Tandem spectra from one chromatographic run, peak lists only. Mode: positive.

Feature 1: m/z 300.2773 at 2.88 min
93.0865;0.08
97.1038;0.08
120.0781;0.09
123.0404;0.09
130.0950;0.08
140.1445;0.31
181.0870;0.09
206.0665;0.08
208.1756;0.08
223.1167;0.08
235.1601;0.07
240.1337;0.07
257.9900;0.08
262.0916;0.08
263.7359;0.08
266.0956;0.08
291.0968;0.07
300.2784;1.00

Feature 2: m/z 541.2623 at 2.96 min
142.0792;0.07
149.0616;0.08
157.0485;0.09
213.0450;0.07
295.1070;0.08
311.1860;0.13
327.1813;0.08
345.2054;0.11
363.2204;0.11
364.2107;0.07
388.1406;0.07
441.2676;0.08
498.4905;0.08
513.2673;0.12
519.5068;0.07
528.2896;0.08
539.2744;0.08
541.2620;1.00

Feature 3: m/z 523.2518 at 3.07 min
127.0214;0.04
157.0446;0.05
183.0283;0.04
208.1408;0.04
237.1235;0.04
311.1849;0.07
325.1738;0.05
329.2134;0.05
331.2600;0.04
343.1803;0.06
346.2076;0.04
347.2204;0.04
363.2126;0.05
479.2585;0.08
481.2716;0.07
497.2662;0.05
498.4885;0.04
523.2494;1.00

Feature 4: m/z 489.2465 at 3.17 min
131.9174;0.06
165.0595;0.07
173.0184;0.07
213.0974;0.07
223.1107;0.06
257.0893;0.06
272.1051;0.27
277.1092;0.06
308.8749;0.07
313.6643;0.06
339.1455;0.06
340.4075;0.06
355.1887;0.73
356.1906;0.28
357.2133;0.08
471.3054;0.06
472.1938;0.08
489.2455;1.00

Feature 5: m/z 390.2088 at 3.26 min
105.0707;0.07
125.0418;0.07
131.0829;0.08
140.0533;0.10
148.9813;0.07
162.9743;0.08
165.0772;0.07
197.0346;0.08
201.1091;0.07
266.9986;0.07
269.1427;0.07
275.1477;0.09
283.1379;0.07
309.2664;0.07
347.2231;0.07
374.2195;0.14
388.2030;0.11
390.2091;1.00

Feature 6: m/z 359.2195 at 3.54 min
91.0547;0.05
105.1031;0.04
111.0469;0.04
113.8814;0.04
141.0516;0.05
158.9674;0.04
179.1826;0.05
241.1402;0.05
244.1474;0.05
257.1469;0.06
275.1911;0.05
295.3569;0.05
339.1957;0.04
341.9076;0.05
345.7419;0.04
347.3498;0.04
357.2055;0.09
359.2195;1.00

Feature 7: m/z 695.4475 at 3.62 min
88.9437;0.05
209.9481;0.05
229.1380;0.04
281.1509;0.07
282.0407;0.05
339.1838;0.06
345.1496;0.05
348.8124;0.06
350.2784;0.05
357.2009;0.18
358.1423;0.05
359.1371;0.05
359.2195;1.00
360.2212;0.23
374.2034;0.04
421.1383;0.04
508.1788;0.05
558.8040;0.04

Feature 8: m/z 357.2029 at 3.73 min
102.0688;0.07
106.0581;0.07
109.0675;0.07
132.9618;0.07
154.0747;0.07
160.0506;0.07
193.0602;0.10
213.0158;0.07
239.1570;0.07
258.9019;0.08
273.9542;0.08
283.1583;0.08
299.1610;0.13
325.1755;0.11
334.8454;0.07
355.1859;0.09
355.2352;0.07
357.2048;1.00

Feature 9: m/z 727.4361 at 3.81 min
119.9122;0.06
226.1290;0.06
257.1505;0.15
258.1532;0.06
259.1529;0.06
275.1581;0.06
287.1606;0.06
298.1848;0.06
300.1849;0.06
315.1591;0.07
342.1424;0.06
343.1858;0.14
357.2068;0.06
375.2137;1.00
376.2203;0.11
377.2331;0.08
417.2342;0.08
516.3991;0.06

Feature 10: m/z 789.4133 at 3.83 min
195.0257;0.07
233.1137;0.07
272.9865;0.07
302.1401;0.08
331.1154;0.08
333.1793;0.06
378.4581;0.06
399.2156;0.08
399.9012;0.08
400.6577;0.06
418.2434;0.06
419.9709;0.07
433.2026;0.06
437.1921;1.00
438.2025;0.22
439.1936;0.11
654.8403;0.08
664.0345;0.09

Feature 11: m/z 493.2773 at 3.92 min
192.0244;0.04
203.0613;0.06
233.1504;0.06
234.8550;0.04
259.1342;0.09
261.1803;0.04
333.2425;0.16
334.2405;0.06
341.2004;0.08
357.2060;0.05
359.2208;0.11
393.1919;0.15
394.1892;0.09
417.2246;0.06
431.1971;0.05
475.2711;0.04
491.2561;0.07
493.2770;1.00

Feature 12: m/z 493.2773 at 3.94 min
149.1125;0.05
180.0946;0.06
214.0570;0.05
233.1511;0.09
249.1071;0.05
259.1286;0.14
333.2310;0.09
334.2534;0.05
359.2201;0.06
393.1905;0.18
415.2157;0.05
417.2218;0.06
432.8834;0.05
448.0030;0.05
465.2390;0.05
490.7744;0.05
491.2545;0.09
493.2768;1.00

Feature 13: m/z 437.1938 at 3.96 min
109.1027;0.05
130.1380;0.05
135.1230;0.08
139.1456;0.05
149.0955;0.06
155.0865;0.06
189.1558;0.06
191.1455;0.05
208.1469;0.05
217.1253;0.07
259.1289;0.06
313.1459;0.05
325.2240;0.06
357.2046;0.08
378.0088;0.07
387.2821;0.05
414.9446;0.07
437.1937;1.00

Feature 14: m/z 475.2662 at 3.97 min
86.9410;0.06
204.9601;0.05
241.1175;0.06
259.1294;0.11
261.1351;0.07
312.1395;0.05
313.1530;0.05
343.1961;0.06
344.1517;0.05
374.1661;0.07
375.1789;0.12
376.1806;0.07
397.1892;0.07
408.1134;0.06
415.2115;0.08
417.2221;0.05
445.3067;0.06
475.2640;1.00

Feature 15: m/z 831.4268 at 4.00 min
289.1705;0.08
309.1890;0.09
313.9315;0.08
366.8397;0.08
383.2152;0.08
407.2048;0.08
417.2229;0.10
418.2223;0.08
434.2380;0.08
435.1467;0.08
437.1939;1.00
438.1909;0.28
486.9630;0.08
492.8880;0.08
679.8869;0.08
714.5684;0.08
765.9317;0.08
769.3781;0.10

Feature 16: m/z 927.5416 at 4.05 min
208.0979;0.08
241.1210;0.09
259.1397;0.08
329.1013;0.09
339.1820;0.08
357.1957;0.08
375.1800;0.22
376.1849;0.11
381.1304;0.08
444.1822;0.09
469.3694;0.08
475.2658;1.00
476.2697;0.33
502.2069;0.09
519.2211;0.09
704.9515;0.08
755.0004;0.09
923.0042;0.13

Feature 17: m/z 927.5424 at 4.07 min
243.9483;0.05
260.0368;0.05
339.2116;0.06
359.2113;0.08
375.1822;0.06
388.0865;0.05
396.1929;0.05
475.2669;1.00
476.2649;0.33
477.0588;0.06
477.2685;0.09
498.2517;0.05
516.0610;0.06
581.3703;0.06
651.1841;0.05
787.3479;0.06
886.9590;0.06
923.0065;0.12

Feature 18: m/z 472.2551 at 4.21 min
90.0905;0.15
164.9162;0.14
177.0601;0.19
191.1347;0.13
241.1198;0.43
252.1604;0.14
259.1321;0.85
315.1672;0.23
341.2155;0.18
349.8204;0.17
359.2127;0.59
373.1224;0.16
374.1670;0.54
375.1762;1.00
391.1892;0.14
422.2295;0.14
426.8921;0.15
439.5093;0.17

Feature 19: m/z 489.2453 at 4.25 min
95.0612;0.05
105.9575;0.07
107.8776;0.06
136.9755;0.06
157.0454;0.08
174.1431;0.05
190.0959;0.05
219.0947;0.05
231.1305;0.05
259.1258;0.05
267.0908;0.06
274.1252;0.05
312.1044;0.05
355.1871;0.08
401.2273;0.06
418.3490;0.06
456.3613;0.07
489.2455;1.00

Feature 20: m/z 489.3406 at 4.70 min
127.1426;0.08
141.0396;0.10
167.9356;0.10
181.9476;0.07
210.0057;0.09
237.7922;0.07
256.1661;1.00
256.2951;0.06
257.1693;0.16
258.1771;0.12
291.1644;0.07
318.1317;0.07
331.0683;0.07
365.1422;0.07
428.1413;0.07
434.1516;0.06
443.1341;0.07
475.2777;0.09

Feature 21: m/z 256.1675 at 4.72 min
125.9849;0.07
128.0645;0.07
141.0846;0.07
150.9874;0.08
155.1437;0.07
171.1178;0.07
181.9853;0.07
192.2038;0.07
195.1842;0.07
197.0223;0.08
213.1613;0.08
215.1388;0.07
218.9270;0.08
219.1007;0.06
225.0561;0.07
238.2252;0.06
248.2442;0.09
256.1664;1.00

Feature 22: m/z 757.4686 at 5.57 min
111.0656;0.15
163.0354;0.09
167.0547;0.10
192.0630;0.09
247.0258;0.09
268.2131;0.10
325.2004;0.10
336.2304;0.09
355.2082;0.09
375.2474;0.09
383.2176;0.24
385.2327;0.09
444.2660;0.09
457.2496;0.14
458.2383;0.16
668.7867;0.11
709.0844;0.11
757.4735;1.00

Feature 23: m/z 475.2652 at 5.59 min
203.0683;0.08
205.0838;0.12
215.0682;0.24
315.0118;0.07
321.1190;0.12
321.1438;0.07
322.1447;0.06
323.1994;0.07
341.2054;0.17
342.2162;0.06
349.1245;0.07
360.3470;0.07
370.8152;0.07
409.6911;0.07
457.2527;0.08
473.2122;0.13
473.2430;0.12
475.2684;1.00

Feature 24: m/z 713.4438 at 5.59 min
200.0943;0.05
223.1045;0.05
223.9734;0.05
236.1560;0.06
299.9196;0.06
335.9785;0.05
353.1821;0.06
355.1710;0.05
355.2722;0.06
357.1466;0.05
370.1448;0.05
401.2169;0.05
443.2331;0.05
455.9107;0.05
496.3188;0.05
566.1433;0.06
693.6777;0.05
713.4414;1.00

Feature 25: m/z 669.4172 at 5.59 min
172.0718;0.05
182.9368;0.05
193.1208;0.05
212.0757;0.05
248.1029;0.06
308.2138;0.05
309.1754;0.04
336.2376;0.05
342.8091;0.05
349.0608;0.05
418.4222;0.05
457.2516;0.04
458.2552;0.05
511.1349;0.05
546.0615;0.05
557.3038;0.06
662.0047;0.06
669.4174;1.00

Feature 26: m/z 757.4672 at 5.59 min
251.0805;0.06
327.2250;0.06
327.3235;0.06
337.2200;0.06
339.2005;0.07
342.9934;0.07
364.8644;0.07
383.2120;0.08
399.2126;0.06
400.1477;0.06
401.2253;0.09
443.2254;0.06
446.7274;0.06
475.2641;0.07
476.2933;0.06
493.8921;0.06
642.0483;0.06
757.4700;1.00

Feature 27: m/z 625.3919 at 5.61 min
144.9689;0.03
156.0785;0.03
227.1329;0.02
249.1512;0.03
250.1764;0.03
263.1179;0.03
288.9220;0.04
303.0194;0.03
322.1057;0.02
334.1718;0.04
339.2150;0.03
451.3204;0.03
482.1273;0.03
536.2375;0.03
548.8931;0.03
615.7282;0.03
619.1845;0.03
625.3917;1.00

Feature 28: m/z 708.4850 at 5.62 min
165.0927;0.40
233.1908;0.35
243.9450;0.35
265.1645;0.33
277.2250;0.31
333.1974;0.33
340.1614;0.30
343.2203;0.48
344.1852;0.33
345.2326;0.38
347.2196;0.49
358.2102;0.43
373.2300;0.35
401.2202;0.53
403.2273;0.33
601.6943;0.38
602.3780;0.30
708.4904;1.00

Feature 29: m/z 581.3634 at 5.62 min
111.0426;0.04
142.0555;0.06
155.0668;0.05
200.1053;0.04
223.1850;0.04
233.7675;0.04
243.1220;0.05
257.1370;0.04
264.1284;0.04
304.8723;0.04
328.6714;0.04
330.1239;0.04
332.1883;0.05
336.9389;0.06
349.1991;0.04
444.0900;0.05
578.9490;0.05
581.3621;1.00

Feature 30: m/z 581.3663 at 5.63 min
140.0792;0.03
142.0672;0.04
147.0057;0.03
155.0677;0.04
186.0869;0.03
243.1156;0.04
259.1258;0.04
275.7588;0.03
287.1270;0.03
291.1813;0.03
306.1453;0.04
309.0250;0.04
311.9181;0.03
316.1786;0.03
325.2252;0.03
461.9522;0.04
474.5359;0.03
581.3658;1.00

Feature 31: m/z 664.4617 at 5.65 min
128.9533;0.22
133.0856;0.43
147.0837;0.23
157.8899;0.22
233.1921;0.22
277.2199;0.37
299.1599;0.46
299.1926;0.43
300.1676;0.24
325.2094;0.37
326.2109;0.31
331.1660;0.28
354.2377;0.21
385.2834;0.27
557.3007;0.21
647.4330;0.45
648.4493;0.21
664.4595;1.00

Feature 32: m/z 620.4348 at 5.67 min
221.1410;0.14
233.1920;0.17
234.1861;0.11
256.1709;0.20
261.1031;0.11
277.2171;0.15
278.2150;0.14
300.1955;0.18
326.9025;0.11
341.2083;0.12
491.2841;0.26
539.9724;0.12
584.9551;0.13
603.4084;0.39
604.4214;0.27
605.4036;0.19
617.2891;0.14
620.4363;1.00

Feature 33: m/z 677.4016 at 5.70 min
149.1295;0.07
158.9671;0.07
201.1204;0.07
260.8973;0.07
279.7956;0.08
281.2189;0.07
286.1821;0.07
299.1625;0.57
300.1637;0.17
301.1617;0.15
311.2541;0.07
315.2662;0.07
317.2071;0.23
328.0081;0.08
341.2131;0.24
401.1436;0.08
401.2303;1.00
403.2527;0.09

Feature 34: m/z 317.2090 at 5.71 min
107.0872;0.09
111.9819;0.07
113.1136;0.06
129.1227;0.06
135.1137;0.07
142.8368;0.07
145.0670;0.07
155.0641;0.07
166.0989;0.08
175.1111;0.06
193.1289;0.07
197.0240;0.06
208.1407;0.06
233.1863;0.07
301.2149;0.11
302.2210;0.10
315.1994;0.07
317.2097;1.00

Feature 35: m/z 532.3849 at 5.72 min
133.0878;0.17
165.0859;0.16
177.1102;0.17
177.1290;0.17
211.1318;0.30
217.1692;0.15
221.1439;0.21
232.9463;0.22
233.1863;0.29
253.1502;0.15
272.1581;0.17
277.2184;0.27
403.2387;0.21
404.2465;0.17
515.1650;0.16
515.3562;1.00
516.3551;0.20
532.3840;0.94

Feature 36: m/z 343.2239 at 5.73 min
163.1446;0.04
170.0960;0.05
190.0712;0.05
199.1326;0.04
222.0148;0.05
228.8216;0.06
229.0474;0.05
242.2846;0.04
243.1807;0.05
265.2162;0.06
273.1145;0.05
300.1815;0.04
301.1237;0.05
325.2128;0.10
341.1960;0.10
343.2242;1.00

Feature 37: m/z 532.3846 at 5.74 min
49.0583;0.18
121.0626;0.17
133.0869;0.23
157.1081;0.15
199.0977;0.30
233.1933;0.58
235.1215;0.16
277.2166;0.28
321.2460;0.17
357.2444;0.16
384.9317;0.17
410.3197;0.18
424.3010;0.16
471.3373;0.26
510.0105;0.18
515.3517;0.86
516.3558;0.35
532.3823;1.00

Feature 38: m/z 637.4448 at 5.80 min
158.8793;0.06
181.0466;0.05
193.1152;0.05
221.0077;0.05
221.1468;0.05
232.7794;0.05
278.1667;0.04
303.2306;0.05
310.1805;0.05
314.9765;0.05
317.2084;1.00
318.2115;0.19
325.2073;0.09
343.2253;0.88
344.2321;0.22
361.2298;0.10
498.8760;0.05
588.7636;0.05

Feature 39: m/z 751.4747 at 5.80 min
259.1299;0.06
270.0217;0.04
317.2090;0.27
318.2094;0.05
338.6908;0.04
343.2317;0.04
356.1520;0.05
357.1732;0.17
358.1723;0.05
361.2345;0.08
362.2414;0.07
382.2033;0.04
433.2437;0.04
457.2542;1.00
457.7654;0.04
458.2624;0.24
459.2652;0.05
521.2453;0.04

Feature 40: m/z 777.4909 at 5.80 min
124.0845;0.04
158.9621;0.05
177.0520;0.04
241.1226;0.04
242.1205;0.04
313.1776;0.07
316.8088;0.04
343.2233;0.19
344.2372;0.06
357.1632;0.20
359.1734;0.04
359.2237;0.04
361.2311;0.07
413.2477;0.04
457.2553;1.00
458.2581;0.28
459.2577;0.05
514.2307;0.04

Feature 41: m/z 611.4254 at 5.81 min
122.0576;0.08
173.0967;0.08
174.1247;0.09
189.1285;0.07
191.9609;0.10
199.1186;0.07
204.8291;0.07
258.9336;0.08
288.9340;0.07
314.9412;0.08
317.2070;1.00
317.2837;0.10
343.2146;0.18
343.8712;0.08
379.1861;0.08
404.1867;0.08
504.7520;0.09
514.0773;0.08

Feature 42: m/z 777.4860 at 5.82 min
57.9424;0.05
165.9271;0.05
236.1436;0.05
241.0654;0.05
244.0441;0.06
259.1357;0.09
343.2242;0.38
357.0974;0.06
357.1704;0.36
359.2201;0.09
361.2314;0.11
401.2285;0.08
457.2552;1.00
458.2642;0.23
459.2572;0.09
473.9980;0.06
481.2574;0.06
721.3625;0.06

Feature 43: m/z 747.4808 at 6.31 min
161.1329;0.03
325.2141;1.00
326.2178;0.29
383.2387;0.04
385.2329;0.55
386.2376;0.20
387.2444;0.04

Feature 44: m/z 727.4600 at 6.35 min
226.9451;0.08
274.2337;0.08
311.2081;0.08
325.2211;0.09
326.2378;0.09
330.2788;0.08
357.1726;0.09
371.1445;0.08
385.2343;0.15
392.1733;0.09
421.3039;0.08
423.1371;0.09
469.1789;0.09
537.2418;0.08
604.6749;0.08
605.0861;0.10
653.9736;0.10
727.4597;1.00

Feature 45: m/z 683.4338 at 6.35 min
141.0867;0.10
255.1204;0.08
266.0398;0.08
268.9792;0.08
289.0487;0.09
307.1681;0.08
323.2205;0.09
327.2115;0.08
331.1692;0.08
371.1610;0.12
377.1886;0.08
379.2283;0.08
383.2149;0.13
402.2241;0.08
622.7890;0.09
649.4264;0.12
661.8914;0.08
683.4359;1.00

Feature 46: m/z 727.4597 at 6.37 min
197.2107;0.07
223.1522;0.07
248.9439;0.07
257.1349;0.07
260.1328;0.06
304.9070;0.06
325.2206;0.10
414.1384;0.07
426.2425;0.06
428.2871;0.06
437.2257;0.08
443.2766;0.06
479.2560;0.08
599.7576;0.07
620.8098;0.06
723.4442;0.06
723.5259;0.06
727.4573;1.00

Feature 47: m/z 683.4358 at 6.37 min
134.9982;0.06
175.1953;0.07
217.1283;0.06
243.1374;0.06
243.1809;0.06
275.1147;0.07
301.1342;0.12
314.9272;0.07
325.2072;0.06
341.2016;0.06
353.2234;0.06
377.4365;0.06
385.2444;0.07
608.1801;0.07
645.4824;0.06
680.3239;0.07
681.3469;0.08
683.4310;1.00

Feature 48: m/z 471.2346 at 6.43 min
105.0722;0.07
119.0768;0.08
157.0449;0.22
192.0823;0.11
217.0818;0.08
218.0911;0.07
223.0717;0.07
224.9095;0.07
236.1573;0.11
302.0670;0.07
329.2886;0.08
331.2200;0.09
339.1876;0.07
349.1762;0.10
403.6825;0.07
430.1416;0.08
437.2419;0.08
471.2319;1.00

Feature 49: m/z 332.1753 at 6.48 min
105.0682;0.07
135.0768;0.08
146.9308;0.09
223.1729;0.07
252.2140;0.07
263.2428;0.07
269.2342;0.06
270.2281;0.09
272.2043;0.06
277.8282;0.07
301.8494;0.06
330.2457;0.17
332.1746;1.00

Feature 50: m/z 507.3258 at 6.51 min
143.0655;0.07
157.1034;0.07
162.0992;0.07
206.1675;0.07
218.0735;0.07
227.1271;0.08
273.2235;0.07
358.1709;0.07
358.2425;0.08
376.1968;0.08
398.1880;0.08
409.2245;0.07
435.3513;0.07
456.2089;0.09
458.2133;0.09
467.1777;0.07
479.7011;0.07
507.3277;1.00

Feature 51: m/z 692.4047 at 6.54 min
212.9348;0.10
283.2187;0.12
287.1949;0.10
323.1935;0.54
324.1957;0.21
325.2097;0.23
327.2341;0.10
331.2237;0.47
332.1755;1.00
332.2281;0.10
333.1766;0.32
334.1723;0.18
335.1268;0.18
341.2068;0.19
383.2190;0.70
384.2241;0.18
385.1785;0.10
385.2358;0.11

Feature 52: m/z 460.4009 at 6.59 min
98.9740;0.19
144.0982;0.20
147.1266;0.23
177.1159;0.22
201.1151;0.17
215.1770;0.19
257.1532;0.23
295.1790;0.17
317.8588;0.22
323.1954;0.51
324.1846;0.17
331.8368;0.19
337.1660;0.18
344.2668;0.19
365.6600;0.18
383.2135;0.24
400.2041;0.21
460.4036;1.00

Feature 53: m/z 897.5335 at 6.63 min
183.1120;0.03
216.9380;0.04
267.2130;0.06
341.1206;0.04
341.2085;0.07
342.2165;0.08
367.2249;0.21
427.2502;0.15
428.2568;0.05
441.2310;0.04
449.1895;0.05
475.2689;0.13
476.2725;0.07
493.2773;1.00
494.2790;0.30
495.2330;0.12
495.2819;0.13
630.2878;0.04

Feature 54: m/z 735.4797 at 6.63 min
197.1295;0.07
199.1525;0.05
243.2214;0.08
267.2120;0.07
307.2012;0.09
308.2086;0.08
329.2474;0.08
331.2240;0.74
332.2258;0.15
334.1574;0.05
367.2249;1.00
368.2307;0.27
369.2349;0.06
375.2670;0.08
427.2461;0.58
428.2490;0.21
429.2481;0.05
691.0968;0.06

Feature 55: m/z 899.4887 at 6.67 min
267.2124;0.09
285.2169;0.11
327.2278;0.10
341.2079;0.07
367.2228;1.00
368.2249;0.24
369.2265;0.05
393.1890;0.04
427.2459;0.66
428.2471;0.24
435.2091;0.08
449.2261;0.06
475.2617;0.09
476.2673;0.04
493.2760;0.60
494.2804;0.22
495.2329;0.43
496.2343;0.13

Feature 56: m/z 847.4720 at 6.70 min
143.0866;0.03
285.2181;0.04
367.2262;0.06
383.1994;0.17
384.2001;0.05
385.1941;0.05
441.2189;0.08
442.2245;0.04
443.2198;1.00
444.2209;0.32
445.0841;0.04
445.2192;0.14
446.1426;0.03
446.2274;0.06
447.2236;0.04

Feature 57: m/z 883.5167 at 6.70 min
143.0350;0.05
285.2182;0.04
341.2039;0.13
342.2107;0.05
367.2229;0.25
368.2307;0.10
379.1808;0.04
427.2454;0.17
428.2586;0.06
429.2491;0.04
461.2508;0.19
462.2463;0.04
462.2564;0.07
463.2645;0.03
479.2598;1.00
480.2644;0.26
481.2654;0.08

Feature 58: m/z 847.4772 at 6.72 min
257.2391;0.06
267.2066;0.13
327.2409;0.06
361.0956;0.06
369.2190;0.06
383.2006;0.36
385.1937;0.06
419.1801;0.06
421.9228;0.06
442.2339;0.10
443.2203;1.00
444.2263;0.26
444.2954;0.05
445.2243;0.22
447.2284;0.06
449.1240;0.06
674.3002;0.06
807.9905;0.06

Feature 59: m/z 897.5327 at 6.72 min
161.1573;0.07
259.1323;0.04
330.8945;0.05
341.1193;0.05
341.2106;0.14
342.2181;0.05
367.2220;0.15
427.2408;0.09
428.2502;0.08
443.2213;0.05
475.2693;0.20
476.2686;0.05
480.2706;0.05
492.9551;0.09
493.2776;1.00
494.2763;0.32
495.2357;0.11
495.2834;0.07

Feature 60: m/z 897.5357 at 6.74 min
268.0861;0.04
341.2050;0.08
342.2169;0.07
361.3265;0.05
367.2278;0.11
427.2281;0.05
428.2397;0.05
441.2249;0.07
471.4156;0.04
475.2587;0.10
476.2743;0.06
479.2528;0.05
491.2202;0.06
493.2780;1.00
494.2783;0.30
495.1805;0.04
495.2316;0.08
495.2847;0.07

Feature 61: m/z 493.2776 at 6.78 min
157.0469;0.07
177.0597;0.04
189.0898;0.05
207.0586;0.06
233.1447;0.09
254.0710;0.10
259.1305;0.05
267.0814;0.06
341.1184;0.05
341.2057;0.24
342.1215;0.05
342.2121;0.08
367.2233;0.10
368.2352;0.08
393.1919;0.08
475.2617;0.11
476.2723;0.06
493.2777;1.00

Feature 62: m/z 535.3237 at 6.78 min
111.0025;0.08
163.1443;0.11
243.2099;0.10
257.0918;0.09
271.2491;0.07
305.2122;0.09
310.8955;0.08
338.7049;0.11
342.2119;0.09
363.1513;0.08
367.2260;0.12
395.2133;0.10
405.1750;0.10
409.1749;0.08
472.2487;0.09
495.2323;0.08
533.3736;0.08
535.3225;1.00

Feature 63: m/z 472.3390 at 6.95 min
185.1424;0.06
241.0004;0.07
259.1190;0.06
271.1508;0.08
292.1902;0.25
293.1951;0.12
309.1225;0.07
337.0661;0.06
341.1843;0.06
344.2252;0.06
357.1123;0.07
375.9063;0.06
394.2609;0.06
396.1086;0.07
405.2152;0.06
469.2693;0.06
469.3383;0.06
472.3381;1.00

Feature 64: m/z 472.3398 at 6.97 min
69.9452;0.07
166.0940;0.06
173.1152;0.06
182.1088;0.06
185.1265;0.06
203.1515;0.05
213.9349;0.05
218.0943;0.06
221.1914;0.07
248.1752;0.05
280.0954;0.06
284.2061;0.06
292.1898;0.88
293.1889;0.21
379.9424;0.07
416.1824;0.07
470.2667;0.06
472.3385;1.00

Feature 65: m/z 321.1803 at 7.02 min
98.9697;0.06
109.0652;0.06
115.0330;0.05
123.1174;0.07
129.9540;0.06
133.0947;0.06
135.0118;0.07
145.1149;0.09
149.1342;0.06
169.0177;0.06
252.1157;0.08
255.2730;0.06
259.2376;0.05
295.1304;0.06
319.2172;0.11
319.2299;0.06
319.2391;0.10
321.1797;1.00

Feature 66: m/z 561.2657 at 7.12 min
154.1068;0.05
221.1471;0.08
221.1875;0.06
320.2332;0.06
339.1920;0.08
341.2072;0.33
342.2110;0.15
357.1954;0.12
393.1913;0.08
394.1866;0.10
459.1138;0.06
475.2715;0.38
476.2684;0.14
477.2772;0.05
493.2754;1.00
493.3531;0.08
494.2814;0.30
495.2823;0.07

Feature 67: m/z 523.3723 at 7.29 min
201.1689;0.11
273.1793;1.00
274.1838;0.28
291.1740;0.12
297.1815;0.54
341.2238;0.16
381.1860;0.11
384.2264;0.12
410.6878;0.12
421.1963;0.11
443.1310;0.12
458.2650;0.12
461.1068;0.15
461.2693;0.12
463.2144;0.28
473.2201;0.12
488.2729;0.11
523.3702;0.61

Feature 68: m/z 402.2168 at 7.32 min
77.9468;0.12
140.0558;0.13
190.0797;0.11
190.1730;0.12
252.0057;0.11
266.2012;0.19
285.1695;0.15
291.1681;0.12
294.1745;0.11
321.1985;0.12
325.2020;0.12
367.2390;0.15
371.2988;0.13
373.2149;0.14
380.2376;0.12
399.3024;0.32
400.3142;0.12
402.2154;1.00

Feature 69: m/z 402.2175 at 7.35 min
110.1051;0.08
119.0857;0.12
133.1087;0.08
150.1059;0.09
168.1008;0.08
169.0958;0.08
171.1152;0.07
200.0186;0.08
226.8572;0.10
234.9834;0.07
245.1548;0.11
286.0323;0.09
305.1853;0.08
325.2154;0.08
366.2428;0.25
399.3075;0.64
400.3070;0.39
402.2165;1.00

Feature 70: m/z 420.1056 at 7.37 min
123.0845;0.03
222.1663;0.03
367.1111;0.03
382.1321;0.80
383.1360;0.25
384.1294;1.00
385.1280;0.16
386.1278;0.10
387.1244;0.04

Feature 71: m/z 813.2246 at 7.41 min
346.1552;0.03
382.1317;1.00
383.1369;0.30
384.1289;0.45
385.1343;0.10
418.1098;0.67
419.1121;0.10
420.1054;0.52
421.1090;0.06
422.1041;0.08

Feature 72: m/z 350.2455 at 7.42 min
123.1155;0.06
136.0896;0.08
151.0950;0.44
152.0924;0.06
167.1423;0.05
177.1158;0.07
231.0642;0.06
233.1868;0.07
267.1778;0.05
297.8933;0.06
304.2438;0.06
310.2175;0.05
311.1913;0.06
334.7361;0.06
335.1732;0.06
336.3000;0.07
348.2582;0.11
350.2451;1.00

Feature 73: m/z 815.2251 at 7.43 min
123.0448;0.04
354.1856;0.04
381.8034;0.04
382.1321;1.00
382.2155;0.05
383.1330;0.29
384.0636;0.04
384.1290;0.76
385.1263;0.08
386.1292;0.12
387.1377;0.04
418.1072;0.49
419.1099;0.10
420.1070;0.70
421.1152;0.10
422.1012;0.14
423.1074;0.06
493.2758;0.04

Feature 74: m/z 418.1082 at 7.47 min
105.0743;0.08
118.1167;0.08
121.1008;0.07
146.9959;0.08
152.0259;0.07
161.0718;0.07
175.0451;0.07
175.9388;0.07
179.0863;0.07
267.1481;0.08
332.2641;0.07
359.1428;0.07
382.1297;1.00
383.1428;0.18
384.1278;0.35
401.1036;0.07
415.2487;0.07
416.3385;0.09

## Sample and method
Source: Cyanobacteria
Acquired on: maXis
Sample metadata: method: maXis instrument
Data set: Cyanobacterial collection Plate31
Tags: cyanobacteria
